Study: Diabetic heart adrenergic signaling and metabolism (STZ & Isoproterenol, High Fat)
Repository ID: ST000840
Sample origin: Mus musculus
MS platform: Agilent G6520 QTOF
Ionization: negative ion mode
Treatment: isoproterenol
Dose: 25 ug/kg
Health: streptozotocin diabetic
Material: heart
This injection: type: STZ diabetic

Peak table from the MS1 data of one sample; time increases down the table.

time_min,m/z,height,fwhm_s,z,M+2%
25.20,370.849,8.4e2,20,-,-
25.23,347.024,9.2e2,27,-,-
25.28,136.927,3.9e3,290,-,-
25.28,366.874,1.1e3,6,-,-
25.30,318.869,9.5e2,42,-,-
25.31,808.083,8.4e2,15,-,-
25.35,866.128,9.7e2,10,-,-
25.36,370.852,8.9e2,9,-,-
25.36,412.808,8.3e2,22,-,-
25.40,176.034,9.0e2,14,-,-
25.46,287.895,1.3e3,27,-,-
25.48,294.872,9.0e2,11,-,-
25.53,294.874,1.0e3,58,-,-
25.53,370.849,9.5e2,69,-,-
25.56,330.897,1.1e3,21,-,-
25.58,210.918,2.3e3,57,-,-
25.65,230.903,8.6e2,18,-,-
25.66,366.870,1.1e3,42,-,-
25.70,311.891,1.0e3,37,-,-
25.71,314.888,1.1e3,141,-,-
25.71,293.875,9.5e2,71,-,-
25.73,173.946,2.1e3,290,-,-
25.75,194.904,1.8e3,13,-,-
25.75,395.847,9.4e2,104,-,-
25.76,233.029,8.6e2,11,-,-
25.79,196.892,1.6e3,72,-,-
25.79,442.848,8.5e2,37,-,-
25.81,194.908,1.7e3,11,-,-
25.84,505.965,3.3e3,28,1,-
25.84,311.893,9.3e2,7,-,-
25.84,603.931,8.3e2,11,-,-
25.88,312.890,2.5e3,194,-,-
25.88,527.946,9.8e2,19,-,-
25.89,398.844,9.1e2,60,-,-
25.91,310.886,2.3e3,40,-,-
25.93,766.074,9.3e2,14,-,-
25.94,230.903,9.3e2,32,-,-
25.99,259.907,1.9e3,138,-,-
26.01,257.910,2.0e3,273,-,-
26.01,397.846,1.1e3,176,-,-
26.01,372.021,9.0e2,11,-,-
26.04,335.885,1.5e3,232,-,-
26.06,371.519,2.9e3,12,-,-
26.06,395.850,8.5e2,23,-,-
26.08,330.899,1.2e3,26,-,-
26.08,382.525,8.8e2,15,-,-
26.09,462.045,1.0e3,18,-,-
26.11,603.935,9.3e2,34,-,-
26.11,176.035,8.8e2,24,-,-
26.13,447.982,3.2e3,10,-,-
26.13,191.007,2.0e3,103,-,-
26.13,260.905,1.1e3,67,-,-
26.13,485.965,9.0e2,12,-,-
26.14,274.869,1.2e3,6,-,-
26.18,156.937,1.3e3,9,-,-
26.23,440.852,1.4e3,207,-,-
26.24,311.890,9.7e2,53,-,-
26.24,313.891,8.8e2,74,-,-
26.26,395.846,8.5e2,6,-,-
26.29,198.942,2.3e3,328,-,-
26.31,395.849,9.9e2,11,-,-
26.33,260.904,1.3e3,14,-,-
26.33,440.850,1.2e3,26,1,42
26.34,338.877,1.3e3,22,-,-
26.34,366.870,1.1e3,30,-,-
26.34,233.028,8.7e2,9,-,-
26.36,352.840,1.2e3,39,-,-
26.38,194.908,2.0e3,11,-,-
26.38,116.953,1.2e3,6,-,-
26.38,318.868,9.8e2,63,-,-
26.39,310.885,2.1e3,40,-,-
26.39,330.899,1.2e3,17,-,-
26.41,116.949,1.2e3,7,-,-
26.42,274.866,1.4e3,25,-,-
26.47,332.841,1.1e3,21,-,-
26.49,135.035,9.3e2,6,-,-
26.49,179.023,8.7e2,10,-,-
26.51,529.262,8.3e2,26,-,-
26.52,258.976,3.8e3,9,-,-
26.52,592.303,8.3e2,18,-,-
26.54,372.955,1.1e3,26,-,-
26.56,364.871,1.9e3,133,-,-
26.57,447.249,1.2e3,10,-,-
26.57,116.953,1.2e3,10,-,-
26.59,194.898,2.9e3,23,-,-
26.59,191.006,2.0e3,12,-,-
26.59,446.258,8.6e2,9,-,-
26.59,665.309,8.3e2,19,-,-
26.59,621.318,8.3e2,16,-,-
26.61,432.245,1.3e3,22,-,-
26.61,448.241,8.6e2,14,-,-
26.62,210.918,2.8e3,98,-,-
26.62,635.328,1.1e3,14,-,-
26.62,677.333,9.0e2,10,-,-
26.62,176.033,8.8e2,29,-,-
26.64,214.901,2.0e3,67,-,-
26.64,683.323,8.9e2,18,-,-
26.64,703.334,8.8e2,17,-,-
26.64,659.317,8.8e2,25,-,-
26.66,587.284,1.0e3,15,1,-
26.66,661.341,1.0e3,22,-,-
26.66,715.339,9.8e2,17,-,-
26.66,753.346,9.6e2,20,1,-
26.66,619.316,9.3e2,19,-,-
26.67,234.908,3.7e3,149,-,-
26.67,433.275,3.5e3,42,-,-
26.67,461.256,2.1e3,25,-,-
26.67,503.257,1.4e3,33,-,-
26.67,459.287,1.1e3,21,-,-
26.67,515.259,9.9e2,32,-,-
26.67,565.295,8.3e2,9,-,-
26.69,416.249,1.3e3,49,-,-
26.69,473.260,1.2e3,36,-,-
26.69,727.334,1.2e3,23,-,-
26.69,501.245,1.1e3,17,-,-
26.69,701.344,1.1e3,9,1,-
26.71,447.254,1.7e3,55,-,-
26.71,607.351,1.6e3,23,-,-
26.71,673.337,1.3e3,13,-,-
26.71,617.320,1.3e3,28,1,-
26.71,671.319,9.3e2,10,-,-
26.71,268.886,8.8e2,32,-,-
26.72,463.256,1.1e3,12,-,-
26.72,274.867,1.1e3,25,-,-
26.72,729.340,8.8e2,9,-,-
26.74,407.260,2.5e3,39,1,-
26.74,699.352,1.7e3,17,1,-
26.74,294.977,1.0e3,14,-,-
26.74,645.327,9.1e2,19,-,-
26.76,233.911,4.2e3,141,-,-
26.76,449.269,1.6e3,42,-,-
26.76,601.299,1.5e3,7,1,-
26.76,591.310,1.2e3,21,-,-
26.76,697.326,1.0e3,16,-,-
26.77,288.894,3.9e3,87,1,18
26.77,335.886,9.7e2,35,-,-
26.79,196.892,1.7e3,57,-,-
26.79,643.332,1.5e3,25,-,-
26.79,673.332,1.5e3,24,-,-
26.81,309.086,1.5e3,14,-,-
26.81,581.341,1.3e3,32,-,-
26.81,242.163,1.2e3,10,-,-
26.81,517.258,8.6e2,18,-,-
26.82,539.234,1.5e3,8,-,-
26.82,287.896,1.4e3,49,-,-
26.82,434.274,1.4e3,41,-,-
26.82,663.323,1.1e3,32,-,-
26.84,260.906,1.0e3,86,-,-
26.84,462.254,8.7e2,18,-,-
26.86,487.261,2.5e3,42,1,-
26.86,157.113,2.3e3,10,-,-
26.86,563.234,2.0e3,16,-,-
26.86,435.260,1.1e3,36,-,-
26.86,176.884,8.7e2,9,-,-
26.87,635.295,3.5e3,7,-,-
26.87,390.232,1.1e3,50,-,-
26.87,330.902,8.9e2,27,-,-
26.89,501.245,1.0e3,13,-,-
26.89,174.047,9.9e2,59,-,-
26.91,679.190,1.7e3,7,-,-
26.91,563.093,1.6e3,10,1,-
26.91,230.972,1.3e3,10,-,-
26.91,402.992,1.3e3,11,-,-
26.91,428.988,1.3e3,6,-,-
26.91,680.193,1.3e3,5,-,-
26.91,503.250,1.1e3,7,-,-
26.91,393.011,1.1e3,10,-,-
26.91,509.108,8.7e2,6,-,-
26.92,673.338,9.7e2,25,-,-
26.94,565.249,3.9e3,18,-,-
26.94,589.249,2.9e3,10,-,-
26.94,171.127,2.5e3,14,-,-
26.94,590.261,8.7e2,12,-,-
26.96,280.968,1.4e3,14,-,-
26.96,463.265,8.8e2,16,-,-
26.96,146.018,8.6e2,37,-,-
26.97,345.055,2.1e3,13,-,-
26.97,400.030,1.0e3,9,-,-
26.99,489.260,1.4e3,36,-,-
27.01,611.289,4.2e3,10,1,-
27.01,399.034,2.3e3,15,-,-
27.02,566.255,1.4e3,14,-,-
27.02,394.959,9.8e2,7,-,-
27.04,330.961,2.1e3,10,-,-
27.04,401.032,1.1e3,20,-,-
27.04,259.909,1.1e3,20,-,-
27.04,337.886,8.4e2,8,-,-
27.05,380.957,3.2e3,9,-,-
27.05,287.896,1.1e3,20,-,-
27.07,444.953,1.5e3,11,-,-
27.07,885.509,1.1e3,9,1,-
27.07,459.287,8.7e2,15,-,-
27.10,430.953,3.3e3,9,-,-
27.10,494.949,1.9e3,8,-,-
27.15,480.948,2.4e3,12,-,-
27.15,544.942,1.3e3,10,-,-
27.15,199.156,1.2e3,9,-,-
27.17,480.952,2.0e3,12,-,-
27.19,667.293,2.2e3,13,1,-
27.19,668.293,1.1e3,12,-,-
27.20,530.944,1.3e3,5,-,-
27.20,594.939,1.0e3,7,-,-
27.22,617.281,4.4e3,11,1,-
27.22,330.901,8.9e2,15,-,-
27.24,593.279,4.2e3,13,1,14
27.25,277.202,9.2e2,12,-,-
27.25,478.180,9.1e2,21,-,-
27.27,279.149,1.3e3,13,-,-
27.27,383.050,9.8e2,11,-,-
27.29,227.189,3.8e3,10,1,-
27.29,433.261,2.1e3,7,-,-
27.29,828.958,1.5e3,236,-,-
27.29,503.252,8.8e2,8,-,-
27.30,309.158,1.6e3,9,-,-
27.30,297.138,1.3e3,8,-,-
27.30,408.145,1.2e3,13,-,-
27.30,523.082,9.1e2,24,-,-
27.32,520.089,3.8e3,20,-,-
27.32,522.087,2.1e3,21,-,-
27.32,312.159,8.4e2,12,-,-
27.34,869.547,1.3e3,10,-,-
27.35,311.152,3.8e3,9,-,-
27.35,303.216,1.3e3,16,-,-
27.35,176.889,8.5e2,9,-,-
27.37,241.203,3.1e3,10,-,-
27.37,639.319,2.9e3,15,1,24
27.39,293.164,4.8e3,8,1,-
27.39,327.217,3.1e3,14,1,-
27.39,359.100,2.6e3,15,1,18
27.39,487.265,1.3e3,16,-,-
27.39,524.261,1.2e3,20,-,-
27.40,433.271,1.7e3,8,-,-
27.40,820.532,9.8e2,13,-,-
27.42,579.054,2.4e3,16,1,64
27.42,349.185,1.0e3,9,-,-
27.44,543.078,3.5e3,16,1,44
27.44,487.060,1.6e3,15,1,-
27.44,593.104,1.2e3,19,1,61
27.44,569.073,9.0e2,13,-,-
27.45,337.187,1.3e3,12,-,-
27.47,445.110,3.6e3,15,1,-
27.47,599.290,1.5e3,21,1,-
27.47,307.178,1.5e3,12,-,-
27.47,485.064,1.4e3,16,1,-
27.49,427.119,1.9e3,14,-,-
27.49,461.263,1.0e3,8,-,-
27.50,381.214,1.1e3,11,-,-
27.50,556.304,9.8e2,16,-,-
27.50,123.999,9.4e2,36,-,-
27.52,409.217,4.2e3,16,1,-
27.52,339.183,2.1e3,11,1,-
27.54,269.234,1.7e3,16,-,-
27.54,435.242,1.0e3,20,-,-
27.55,351.202,1.1e3,10,-,-
27.57,380.956,1.1e3,21,-,-
27.59,194.896,3.5e3,70,-,-
27.59,321.193,1.5e3,11,-,-
27.59,897.538,9.3e2,7,-,-
27.60,833.498,1.5e3,10,-,-
27.60,395.231,1.1e3,10,-,-
27.60,247.030,9.5e2,12,-,-
27.64,275.092,8.3e2,21,-,-
27.65,557.431,1.5e3,9,1,-
27.65,196.892,9.9e2,40,-,-
27.65,335.207,8.6e2,10,-,-
27.67,557.434,1.4e3,44,1,-
27.67,196.895,8.8e2,10,-,-
27.67,465.266,8.3e2,10,-,-
27.70,883.500,1.2e3,39,-,-
27.72,288.895,1.4e3,31,-,-
27.72,846.507,1.0e3,19,-,-
27.72,259.909,9.0e2,10,-,-
27.77,330.903,9.1e2,21,-,-
27.78,248.961,1.3e3,10,-,-
27.78,247.033,1.1e3,10,-,-
27.80,584.331,9.8e2,12,1,-
27.80,973.478,9.7e2,37,-,-
27.82,872.511,4.5e3,45,-,-
27.82,832.513,2.6e3,49,-,-
27.83,479.154,3.6e3,16,1,-
27.83,859.498,1.3e3,40,-,-
27.83,289.044,1.2e3,48,-,-
27.83,176.885,9.4e2,23,-,-
27.83,407.255,8.5e2,64,-,-
27.85,884.505,1.1e3,38,-,-
27.85,480.287,1.1e3,35,1,-
27.87,577.116,9.2e2,12,-,-
27.88,972.472,2.9e3,25,-,-
27.88,833.510,1.7e3,20,-,-
27.90,713.158,4.2e3,20,1,61
27.90,176.888,9.7e2,12,-,-
27.92,210.917,9.7e2,42,-,-
27.93,248.959,1.7e3,75,-,-
27.93,873.513,1.6e3,55,-,-
27.93,860.508,9.8e2,84,1,-
27.95,780.460,8.8e2,31,-,-
27.97,559.448,1.8e3,49,-,-
27.97,325.014,1.2e3,63,-,-
27.98,393.224,2.0e3,27,-,-
27.98,520.089,1.2e3,57,-,-
28.00,797.504,9.0e2,81,-,-
28.02,848.506,1.8e3,43,-,-
28.02,461.236,1.6e3,6,-,-
28.02,897.544,1.6e3,46,-,-
28.02,234.907,9.3e2,18,-,-
28.03,792.521,1.2e3,23,-,-
28.05,834.504,1.6e3,64,-,-
28.05,866.544,1.0e3,48,-,-
28.07,779.457,1.6e3,98,-,-
28.07,839.529,1.5e3,108,-,-
28.07,259.907,1.1e3,76,-,-
28.08,834.510,1.6e3,7,-,-
28.08,750.490,9.1e2,42,1,-
28.10,847.504,3.0e3,50,-,-
28.10,312.892,9.4e2,44,-,-
28.12,461.730,1.4e3,24,-,-
28.12,577.109,1.4e3,19,-,-
28.12,681.130,1.1e3,50,-,-
28.12,247.028,9.3e2,5,-,-
28.15,893.574,4.5e3,152,-,-
28.15,773.121,2.3e3,28,1,82
28.17,838.526,2.6e3,113,-,-
28.17,575.095,9.0e2,34,-,-
28.18,392.271,1.2e3,50,-,-
28.18,782.469,8.4e2,44,-,-
28.20,864.540,3.4e3,171,-,-
28.20,369.221,1.2e3,61,-,-
28.20,247.032,9.4e2,14,-,-
28.23,330.961,8.7e2,7,-,-
28.25,590.146,8.3e2,20,-,-
28.27,791.487,2.5e3,48,-,-
28.27,461.233,2.4e3,21,-,-
28.27,846.518,1.7e3,31,-,-
28.27,445.212,1.0e3,20,1,-
28.27,591.145,9.5e2,22,1,-
28.28,808.490,2.5e3,9,1,-
28.28,681.122,9.9e2,15,-,-
28.28,553.173,8.6e2,23,-,-
28.32,589.145,1.7e3,33,-,-
28.32,262.991,1.1e3,24,-,-
28.33,391.269,2.6e3,70,-,-
28.35,808.501,2.2e3,83,-,-
28.35,776.513,1.2e3,94,-,-
28.36,865.544,2.0e3,133,-,-
28.36,194.900,2.0e3,9,-,-
28.36,810.487,9.1e2,50,-,-
28.38,780.460,9.3e2,34,-,-
28.40,445.206,1.1e3,16,-,-
28.40,437.245,8.7e2,39,-,-
28.41,623.323,3.2e3,28,1,-
28.41,832.543,2.4e3,77,-,-
28.41,792.523,1.4e3,16,-,-
28.41,679.128,9.2e2,45,-,-
28.43,194.896,1.6e3,15,-,-
28.43,227.187,8.4e2,22,-,-
28.45,640.181,1.3e3,20,-,-
28.45,461.239,1.2e3,16,-,-
28.45,445.216,8.9e2,13,-,-
28.46,463.121,9.0e2,23,-,-
28.48,369.220,1.1e3,20,-,-
28.50,367.225,2.4e3,58,-,-
28.50,247.029,1.0e3,19,-,-
28.50,700.460,9.6e2,48,-,-
28.51,873.529,8.3e2,11,-,-
28.56,194.900,1.5e3,11,-,-
28.56,332.253,1.4e3,58,-,-
28.56,833.547,1.4e3,54,-,-
28.56,836.503,1.0e3,57,1,-
28.58,775.506,3.4e3,82,-,-
28.58,784.476,1.3e3,51,-,-
28.58,265.133,1.1e3,26,-,-
28.60,931.495,1.4e3,46,1,-
28.61,896.559,3.7e3,169,-,-
28.61,281.230,1.6e3,13,-,-
28.61,256.221,1.0e3,113,-,-
28.61,822.520,1.0e3,15,-,-
28.65,991.507,8.6e2,42,1,-
28.68,809.498,1.2e3,26,-,-
28.70,697.145,2.6e3,46,-,-
28.71,227.188,1.0e3,23,-,-
28.73,285.084,9.5e2,57,-,-
28.75,695.146,4.2e3,46,1,-
28.75,698.147,1.4e3,34,1,19
28.76,792.540,1.1e3,8,1,-
28.76,485.227,1.1e3,17,-,-
28.76,194.906,1.0e3,13,-,-
28.76,275.092,8.5e2,43,-,-
28.80,972.475,9.2e2,23,-,-
28.81,289.042,1.0e3,51,-,-
28.81,336.883,9.0e2,9,-,-
28.83,442.116,1.2e3,37,-,-
28.85,659.171,3.0e3,32,1,32
28.85,971.468,1.4e3,27,-,-
28.86,810.494,8.8e2,28,-,-
28.88,750.486,9.7e2,65,-,-
28.91,1159.950,8.8e2,120,1,-
28.93,710.200,8.9e2,31,-,-
28.95,890.520,1.6e3,61,1,-
28.95,316.863,8.8e2,32,-,-
28.96,248.960,1.1e3,20,-,-
